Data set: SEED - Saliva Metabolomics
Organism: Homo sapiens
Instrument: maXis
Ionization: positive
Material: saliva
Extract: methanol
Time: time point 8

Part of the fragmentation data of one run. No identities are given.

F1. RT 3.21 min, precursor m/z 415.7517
{"mass_to_charge": [327.216,214.132,216.123,70.066,299.221,197.104,213.126,328.220,195.114,279.137,120.082,86.099,247.168,126.057,110.071,159.065,295.698,199.144,172.111,167.118,300.221,129.105,136.077,215.134,292.166,116.072,123.119,253.147,339.261,396.273,84.082,183.153,164.112,185.106,310.183,311.177], "RelativeIntensity": [100,61,29,28,28,25,14,13,13,12,10,9,9,9,8,8,7,7,7,6,6,6,6,5,5,5,5,5,5,5,5,4,4,4,4,4]}

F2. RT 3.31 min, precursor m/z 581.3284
{"mass_to_charge": [279.136,261.166,309.693,327.217,280.139,310.193,70.066,214.131,358.219,247.168,197.105,213.140,195.115,299.221,529.318,424.269,295.695,358.720,544.280,328.220,335.210,266.152,407.247,199.143,521.323,432.263,363.206,126.056,406.745,253.150,503.301,167.119,238.157,433.173,309.197,460.260], "RelativeIntensity": [100,39,36,34,18,17,16,15,13,12,12,10,9,8,8,8,7,7,6,6,6,5,5,5,4,4,4,4,4,4,3,3,3,3,3,3]}

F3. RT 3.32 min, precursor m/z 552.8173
{"mass_to_charge": [279.136,184.128,270.195,281.181,280.139,70.066,233.155,242.200,195.114,170.131,529.315,329.708,247.110,367.249,219.157,136.076,126.056,246.126,335.212,432.264,244.132,157.110,271.198,363.205,544.278,225.172,238.157,266.151,167.121,129.105,530.321,406.248,202.087,464.299,112.089,264.137], "RelativeIntensity": [100,63,35,26,19,16,16,13,13,13,12,10,10,8,8,8,7,7,7,7,6,6,6,6,6,5,5,4,4,4,4,4,3,3,3,3]}

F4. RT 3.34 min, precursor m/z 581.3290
{"mass_to_charge": [279.136,261.166,309.692,327.217,70.066,280.140,310.194,214.132,358.218,197.105,247.167,195.114,213.140,529.317,424.271,295.695,299.222,328.221,544.280,358.721,335.210,126.056,199.143,432.265,266.152,521.321,363.207,407.245,167.119,406.745,253.151,238.156,310.694,557.313,182.084,503.303], "RelativeIntensity": [100,37,36,36,19,18,17,14,13,13,12,9,9,8,8,7,7,7,6,6,6,6,6,5,5,5,4,4,4,4,4,3,3,3,3,3]}

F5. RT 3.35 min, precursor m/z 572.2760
{"mass_to_charge": [250.121,136.077,278.116,233.094,391.202,226.120,251.123,146.062,295.166,86.098,191.084,182.083,249.162,205.099,137.081,279.120,392.204,261.088,373.190,374.175,188.072,468.216,259.148,234.097], "RelativeIntensity": [100,39,27,19,18,17,14,9,9,8,7,6,6,5,4,4,4,4,4,4,3,3,2,2]}

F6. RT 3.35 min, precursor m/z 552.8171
{"mass_to_charge": [279.136,184.127,270.194,281.181,70.066,280.141,233.156,195.115,529.317,129.104,367.247,170.129,335.212,244.132,544.279,347.703,242.200,329.708,271.198,432.262,330.210,354.219,112.089,363.206,155.082,225.173,266.152,126.055,127.087,157.108,238.158,451.269,219.160,110.072,464.306,503.303], "RelativeIntensity": [100,60,38,22,20,16,15,13,12,10,9,9,9,9,9,8,8,7,7,7,6,6,6,6,6,6,6,6,5,5,5,5,5,5,4,4]}

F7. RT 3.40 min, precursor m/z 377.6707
{"mass_to_charge": [86.098,136.077,351.099,298.144,186.086,120.082,110.072,319.147,192.082,295.140,239.089,335.142,248.096,168.075,310.144,304.146,233.089,342.152,318.142,311.135,249.131,333.149,296.132,206.085,339.097,229.122,334.141], "RelativeIntensity": [100,51,49,41,41,35,33,29,27,25,24,24,23,23,22,21,21,20,19,19,18,17,17,14,14,14,13]}

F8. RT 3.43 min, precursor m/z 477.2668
{"mass_to_charge": [474.248,446.254,229.156,279.135,70.066,169.109,195.114,475.251,447.259,363.205,214.131,429.227,157.110,460.258,197.104,126.056,155.083,167.118,110.072,391.235,286.173,212.139,432.267,335.210,266.152,383.232,142.099,280.140,252.137,112.086,98.061,183.151,441.229,233.130,182.124,120.082], "RelativeIntensity": [100,95,91,53,45,29,29,26,24,20,20,19,18,18,16,16,16,12,12,12,11,10,10,10,10,10,10,9,9,9,9,8,8,8,7,6]}

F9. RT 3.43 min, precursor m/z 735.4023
{"mass_to_charge": [433.211,233.130,735.402,386.729,173.093,261.125,435.256,318.147,481.291,338.203,434.214,387.231,368.207,435.758,519.302,116.071,336.158,698.354,453.297,338.704,578.344,675.396,519.802,678.371,234.134,677.870,482.293,567.828,346.142,483.782,330.186,324.206,262.129,372.733,649.358,195.114], "RelativeIntensity": [100,57,55,48,43,42,37,34,32,31,27,23,22,19,18,18,17,17,16,13,12,11,11,11,10,10,10,9,9,8,8,8,8,8,7,7]}

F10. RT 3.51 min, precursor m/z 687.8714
{"mass_to_charge": [687.871,480.286,229.157,631.331,383.231,268.144,618.313,496.760,481.287,631.831,252.136,70.066,434.236,286.179,155.083,497.259,240.147,367.200,434.739,358.188,545.286,678.865,632.328,195.114,536.301,573.798,318.173,448.230,230.159,233.130,425.721,325.164,384.234,545.785,619.317,578.317], "RelativeIntensity": [100,16,13,7,6,5,5,5,4,4,4,4,4,3,3,2,2,2,2,2,2,2,1,1,1,1,1,1,1,1,1,1,1,1,1,1]}

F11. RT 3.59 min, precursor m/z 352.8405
{"mass_to_charge": [110.072,120.082,225.100,70.066,197.104,152.082,277.142,112.088,195.090,111.074,207.091,339.178,310.158,294.246,301.155,140.082,157.107,260.134,324.152,93.047,123.055,155.096,138.065,179.090,136.075,241.126,166.061,294.167,120.061,242.130,151.096,122.072,235.117,224.116,252.148,168.087], "RelativeIntensity": [100,31,20,18,16,10,10,8,6,6,6,5,5,5,4,4,4,4,4,4,4,4,3,3,3,3,3,3,3,3,3,3,3,3,3,3]}

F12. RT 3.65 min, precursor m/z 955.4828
{"mass_to_charge": [244.131,389.183,226.119,355.163,147.077,614.294,632.309,245.131,227.105,633.328,634.349,390.185,398.204,662.318,858.422,857.421,354.180,233.130,889.476,101.073,615.298,356.170,372.184,261.123,278.152,551.283,679.338,486.229,470.222,565.303,136.076,207.118,301.153,582.253,138.055,663.316], "RelativeIntensity": [100,24,14,13,11,10,10,9,8,6,6,6,6,6,5,5,5,5,5,5,4,4,4,4,4,4,4,4,3,3,3,3,3,3,3,2]}

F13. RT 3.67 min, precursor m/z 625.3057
{"mass_to_charge": [622.031,310.214,279.136,623.033,211.145,197.129,540.009,409.282,136.076,155.082,336.158,127.087,183.150,381.288,169.134,477.992,70.066,558.017,311.218,86.097,280.138,393.972,213.161,423.301,455.990,522.369,327.217,410.285,541.012,185.166,475.995,415.978,528.338,219.132], "RelativeIntensity": [100,28,25,25,15,15,14,11,10,8,7,7,6,6,5,5,5,5,5,4,4,3,3,3,3,3,3,3,3,3,3,2,2,2]}

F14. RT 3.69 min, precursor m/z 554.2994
{"mass_to_charge": [279.136,389.220,195.113,376.189,120.081,292.167,219.150,181.116,70.066,126.056,473.242,326.208,390.224,361.224,244.141,229.156,458.279,486.274,167.119,247.145,280.138,377.190,264.172,98.061,341.184,220.154,136.075,441.250,474.246,538.308,413.255,487.273,121.084,200.140,207.131,439.232], "RelativeIntensity": [100,95,77,63,60,53,48,43,38,31,25,25,22,22,21,20,20,19,18,15,15,11,10,8,8,8,8,8,8,7,7,7,7,7,6,6]}

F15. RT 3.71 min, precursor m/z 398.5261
{"mass_to_charge": [110.072,120.082,225.101,70.065,275.127,136.076,202.111,231.123,258.102,381.201,364.175,314.139,179.094,324.158,344.144,310.154,121.086,207.117,207.090,112.087,176.118,197.103,86.096,326.137,111.072,143.120,235.119,363.172,247.131,277.141,84.046,392.689,328.163,301.816,118.066,83.062], "RelativeIntensity": [100,38,18,17,13,12,11,9,9,9,9,8,7,7,6,6,6,6,6,5,5,5,5,5,5,5,5,4,4,4,4,4,4,4,4,4]}

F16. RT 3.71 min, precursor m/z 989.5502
{"mass_to_charge": [729.395,730.399,535.289,989.549,632.344,438.237,536.293,731.401,633.345,226.120,614.332,455.266,341.183,420.226,439.236,552.322,537.294,195.113], "RelativeIntensity": [100,43,41,29,18,14,12,11,6,4,4,3,3,3,3,2,2,2]}

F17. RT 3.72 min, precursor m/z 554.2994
{"mass_to_charge": [389.220,279.135,195.114,120.081,376.188,292.167,181.116,219.150,70.066,390.223,473.242,126.055,361.226,486.272,458.278,167.119,244.141,280.138,377.191,247.145,441.252,264.172,474.244,220.154,98.061,293.170,538.304,196.116,207.132,487.275,326.210,121.084,229.156,459.280,362.227,413.256], "RelativeIntensity": [100,90,79,54,53,47,43,43,28,26,25,25,22,21,19,17,16,15,12,12,11,9,8,8,8,7,7,7,7,6,6,6,5,5,5,4]}

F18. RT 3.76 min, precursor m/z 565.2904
{"mass_to_charge": [271.061,120.081,389.219,219.150,279.135,195.113,376.188,181.116,292.168,442.221,473.242,70.066,126.055,393.694,272.065,458.279,247.144,486.274,390.222,442.723,167.117,244.142,220.152,361.225,377.190,280.139,441.250,136.077,98.060,526.264,487.277,121.083,293.168,394.198,538.303,474.242], "RelativeIntensity": [100,63,56,52,51,49,39,26,25,25,23,23,19,15,15,15,15,14,13,13,11,11,10,10,10,9,8,7,7,7,6,6,5,5,5,5]}

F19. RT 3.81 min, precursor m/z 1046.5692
{"mass_to_charge": [729.394,1046.569,535.289,730.397,632.341,438.236,536.291,633.345,876.464,609.341,731.399,512.289,877.466,931.505,439.238,614.332,415.235,341.184,706.393,610.344,932.506,226.119,420.225,318.183,513.291,537.294,195.113,484.293,634.348,517.279,120.081,581.345], "RelativeIntensity": [100,86,50,41,40,22,15,14,14,11,10,10,7,6,5,5,5,5,4,4,4,3,3,3,3,3,3,3,3,2,2,2]}

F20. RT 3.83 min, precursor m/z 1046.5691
{"mass_to_charge": [729.394,1046.568,535.289,730.397,632.342,438.236,633.344,536.292,876.464,609.341,731.400,512.288,877.465,931.504,439.238,614.331,341.183,706.394,415.236,226.119,610.342,318.183,932.506,513.291,484.293,420.226,537.294,195.113,634.346,517.280,581.346,120.081,878.467], "RelativeIntensity": [100,82,50,42,39,21,14,13,13,11,11,10,6,6,5,5,4,4,4,4,3,3,3,3,3,3,3,3,2,2,2,2,2]}

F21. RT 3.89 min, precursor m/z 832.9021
{"mass_to_charge": [229.155,355.162,583.309,227.103,230.158,136.077,244.129,389.185,339.205,584.312,278.114,446.207,779.432,193.098,70.066,233.128,199.107,356.163,132.103,566.286,209.091,221.093,155.082,183.150,335.172,470.203,585.304,318.145,261.123,340.190,829.389,181.097,642.324,357.214,780.437,551.286], "RelativeIntensity": [100,38,20,14,12,10,9,9,8,7,7,6,6,6,5,5,5,5,5,4,4,4,4,4,3,3,3,3,3,3,3,3,3,2,2,2]}

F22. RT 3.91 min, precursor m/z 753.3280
{"mass_to_charge": [136.076,248.088,133.061,231.061,749.717,279.097,750.047,411.152,575.759,575.259,570.279,230.078,137.079,110.071,251.103,213.051,750.384,334.174,685.804,393.706,202.082,422.168,408.204,86.098,393.136,685.304,394.131,542.284,407.704,336.123,249.160,120.081,245.129,571.282,87.055,517.748], "RelativeIntensity": [100,26,23,21,20,17,14,13,13,12,12,9,9,8,7,7,7,6,6,6,6,6,6,5,5,5,5,5,4,4,4,4,4,4,4,4]}

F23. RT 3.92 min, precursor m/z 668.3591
{"mass_to_charge": [376.188,331.177,279.135,430.245,458.243,473.240,326.678,375.202,278.150,570.291,212.102,155.082,652.345,434.721,327.178,70.066,386.195,423.730,375.704,195.113,126.055,377.192,359.173,668.352,555.294,459.245,136.076,372.197,120.082,173.093,127.088,205.099,332.179,424.229,302.151,167.118], "RelativeIntensity": [100,66,63,59,58,53,48,48,40,39,35,35,30,29,28,28,28,27,25,25,24,23,23,21,19,19,18,18,17,17,16,15,14,14,14,14]}

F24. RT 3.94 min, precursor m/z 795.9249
{"mass_to_charge": [263.139,585.303,323.172,264.143,586.306,474.247,226.119,212.140,795.925,229.155,70.066,295.177,725.373,324.175,166.086,664.859,411.717,665.359,503.776,587.310,446.254,488.250,475.248,305.160,195.112,209.092,504.282,394.211,568.278,468.259,726.376,533.305,552.302,101.072,126.055,265.148], "RelativeIntensity": [100,51,31,20,18,13,11,8,8,7,7,6,6,6,5,5,5,5,5,5,4,4,4,4,3,3,3,3,3,3,3,2,2,2,2,2]}

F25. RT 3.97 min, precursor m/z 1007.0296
{"mass_to_charge": [1007.029,585.303,263.139,323.172,586.307,268.142,875.965,878.425,226.121,933.501,166.086,714.380,325.160,875.458,932.996,861.462,264.143,762.909,488.250,861.968,700.384,934.001,876.463,533.314,212.142,714.885,295.180,394.208], "RelativeIntensity": [100,8,4,3,2,1,1,1,1,1,1,1,1,1,1,1,1,1,1,1,1,1,1,1,1,1,1,1]}

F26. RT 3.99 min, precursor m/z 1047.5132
{"mass_to_charge": [244.129,389.182,147.077,245.132,355.162,226.119,614.292,632.305,227.103,857.413,390.185,233.129,261.124,278.150,615.292,680.327,728.361,279.135,778.384,354.177,729.367,486.235,680.830,372.187,778.889,504.247,858.418,565.300,633.308,136.076,374.208,503.263,356.166,211.145,130.050,169.134], "RelativeIntensity": [100,17,12,12,11,10,9,7,6,6,5,5,4,4,4,4,4,4,4,4,3,3,3,3,3,3,3,3,2,2,2,2,2,2,2,2]}

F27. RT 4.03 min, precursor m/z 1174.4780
{"mass_to_charge": [548.231,1043.453,310.213,1043.955,698.262,211.144,661.314,433.204,583.235,832.309,808.383,304.162,832.810,888.851,1044.455,797.331,454.194,889.350,549.234,175.119,183.149,541.224,244.093,809.388,1172.636,889.854,86.097,442.154,699.266,423.297,783.320,994.969,936.444,662.319,681.241,409.170], "RelativeIntensity": [100,44,39,39,36,36,36,35,34,33,32,31,28,27,26,26,25,24,21,21,20,16,14,14,12,12,11,11,11,11,11,11,10,10,10,10]}

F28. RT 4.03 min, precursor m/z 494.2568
{"mass_to_charge": [225.098,110.072,86.097,372.164,155.080,136.076,235.119,208.069,207.125,167.094,424.707,166.060,240.170,197.104,203.140,207.091,195.090,425.203,152.083,373.171,226.102,285.132,268.163,179.091,442.167,127.087,398.184,381.189,410.707,120.080,390.205,277.118,414.179,403.232,208.126,367.192], "RelativeIntensity": [100,57,30,28,26,24,24,18,16,14,14,13,13,13,10,10,10,9,9,8,8,7,7,7,7,7,7,6,6,6,6,6,6,5,5,5]}

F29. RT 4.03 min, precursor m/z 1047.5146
{"mass_to_charge": [244.129,729.388,226.117,730.393,535.289,389.182,245.135,355.162,147.077,438.234,211.144,614.293,876.462,632.336,579.279,633.332,731.401,643.367,536.291,227.103,390.186,70.066,680.326,372.187,632.297,233.130,354.174,778.380,278.155,439.238,486.235,779.392,246.134,279.131,615.284,213.163], "RelativeIntensity": [100,46,26,21,20,19,17,12,11,10,10,10,9,9,8,8,8,7,7,7,7,7,7,7,7,7,6,6,5,5,5,5,5,5,5,5]}

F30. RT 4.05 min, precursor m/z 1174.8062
{"mass_to_charge": [548.231,310.212,1043.956,1043.453,699.247,455.178,661.315,211.144,808.383,832.308,433.204,304.161,888.849,549.233,798.315,1044.454,889.352,832.810,175.119,245.077,541.225,584.221,183.149,360.103,340.150,809.384,423.296,442.157,783.321,639.201,86.097,889.856,662.317,700.246,409.172,994.462], "RelativeIntensity": [100,43,43,41,41,40,39,38,37,37,33,33,28,27,26,26,25,24,23,22,20,20,18,18,16,15,15,14,12,12,11,11,11,11,10,10]}

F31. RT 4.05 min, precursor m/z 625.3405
{"mass_to_charge": [622.027,623.031,540.004,477.989,120.080,558.016,475.993,116.071,455.986,393.967,541.007,438.236,331.953,195.113,338.201,226.119,413.977,386.726], "RelativeIntensity": [100,25,12,4,4,3,3,3,3,3,3,3,2,2,2,2,2,2]}

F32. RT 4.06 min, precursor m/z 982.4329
{"mass_to_charge": [528.338,219.134,310.213,211.144,529.342,699.244,798.314,455.177,423.297,183.149,86.096,213.158,584.218,700.250,360.104,245.075,639.203,824.369,340.149,318.202,799.316,311.214,185.164,824.872,541.223,220.136,873.350,681.239,282.217,873.860,395.299,424.298,456.181,212.147,640.295,718.292], "RelativeIntensity": [100,67,63,51,33,29,28,28,27,22,20,19,18,17,16,15,15,15,15,14,13,13,12,12,12,10,9,8,8,8,8,8,7,7,7,7]}

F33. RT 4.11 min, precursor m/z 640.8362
{"mass_to_charge": [263.139,333.063,323.171,533.308,70.066,264.142,252.134,436.254,585.303,505.313,462.271,166.087,212.140,233.129,226.118,188.107,534.309,136.075,434.276,295.176,261.121,586.307,195.113,126.056,259.144,365.216,155.081,506.320,209.091,324.175,167.116,120.082,397.214,437.258,397.717,265.146], "RelativeIntensity": [100,37,26,18,16,16,10,9,9,9,8,7,7,7,7,6,6,6,6,6,5,5,4,4,4,4,4,4,4,4,4,3,3,3,3,3]}

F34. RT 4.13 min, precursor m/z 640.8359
{"mass_to_charge": [263.139,533.308,70.066,264.142,323.171,505.312,136.075,585.303,226.118,233.129,252.133,434.275,188.108,462.271,212.139,534.309,436.256,120.081,261.126,195.113,155.082,115.088,324.177,217.132,181.098,101.071,365.219,337.223,126.055,209.093,586.304,282.179,408.259,295.176,437.262,259.142], "RelativeIntensity": [100,19,18,18,18,12,12,11,10,9,8,8,7,7,6,6,6,6,5,5,5,4,4,4,4,4,4,4,4,4,3,3,3,3,3,3]}

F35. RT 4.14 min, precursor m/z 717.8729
{"mass_to_charge": [263.139,264.142,533.309,585.303,323.174,70.066,155.081,212.139,136.076,534.312,505.314,226.118,462.275,252.135,295.175,300.133,373.188,120.081,569.265,265.150,640.307,126.055,195.113,586.305,590.331,318.144,127.085,188.109,387.200,436.252,167.092,290.154,479.298,115.087,101.072,324.173], "RelativeIntensity": [100,19,19,17,15,10,8,7,7,7,7,7,6,6,5,5,4,4,4,4,4,4,4,3,3,3,3,3,3,3,3,3,3,3,3,3]}

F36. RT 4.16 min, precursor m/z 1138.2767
{"mass_to_charge": [244.129,147.076,389.182,245.131,355.161,226.119,614.289,632.302,227.101,354.175,857.411,101.070,233.128,261.122,278.151,858.413,70.066,728.359,211.144,390.185,503.262,246.132,486.234,198.124,372.187,615.287,374.205], "RelativeIntensity": [100,16,15,15,11,10,6,5,5,5,5,4,4,4,3,3,3,3,3,3,3,2,2,2,2,2,2]}

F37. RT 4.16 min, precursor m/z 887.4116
{"mass_to_charge": [229.155,355.161,227.104,244.129,230.158,583.305,199.108,226.117,101.069,136.076,70.065,354.175,84.044,240.100,198.125,169.133,858.093,357.214,356.163,120.080,584.317,629.299,209.092,339.202,858.419,815.741,885.436,482.227,337.152,257.125,135.001,566.291,848.744,371.201,245.125,327.169], "RelativeIntensity": [100,56,28,18,16,15,15,15,14,13,10,10,9,9,8,8,8,8,7,7,7,6,6,6,6,6,6,5,5,5,5,5,4,4,4,4]}

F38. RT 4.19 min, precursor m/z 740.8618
{"mass_to_charge": [263.138,376.185,217.133,714.377,233.096,167.080,605.304,226.155,70.065,245.128,136.075,473.241,261.092,302.150,185.093,389.216,570.283,667.335,166.085,264.143,126.055,478.241,633.332,448.733,577.313,610.818,120.081,644.011,129.101,459.721,411.201,155.081,373.222,227.156,326.171,351.678], "RelativeIntensity": [100,39,29,24,17,16,15,14,14,14,13,13,13,11,11,11,11,10,10,10,9,8,8,8,8,8,7,7,7,7,7,6,6,6,6,6]}

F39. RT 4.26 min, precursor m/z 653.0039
{"mass_to_charge": [230.113,201.122,337.222,365.217,173.128,300.190,279.133,70.065,195.112,213.087,473.239,136.075,252.133,376.187,120.081,594.322,389.217,183.148,133.060,155.081,217.133,231.115,609.335,570.287,245.127,399.200,292.164,366.220,338.225,581.343,610.338,394.209,463.254,323.170,486.270,302.146], "RelativeIntensity": [100,38,32,23,23,21,17,15,14,14,13,13,13,12,12,11,11,11,11,10,10,10,10,8,8,7,6,5,5,5,5,5,4,4,4,4]}

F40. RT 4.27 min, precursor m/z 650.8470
{"mass_to_charge": [230.112,201.122,337.223,173.128,300.190,365.217,183.148,213.086,231.114,376.183,279.131,155.081,70.065,594.324,120.080,609.335,136.076,245.128,252.132,473.239,133.061,389.216,217.133,338.225,195.111,595.327,292.168,366.217,399.200,394.209,570.294,181.115,202.125,167.117,463.256,240.172], "RelativeIntensity": [100,36,28,20,20,15,13,12,12,12,12,11,10,10,9,8,8,8,8,8,8,7,7,7,6,6,5,5,5,4,4,4,4,4,4,4]}
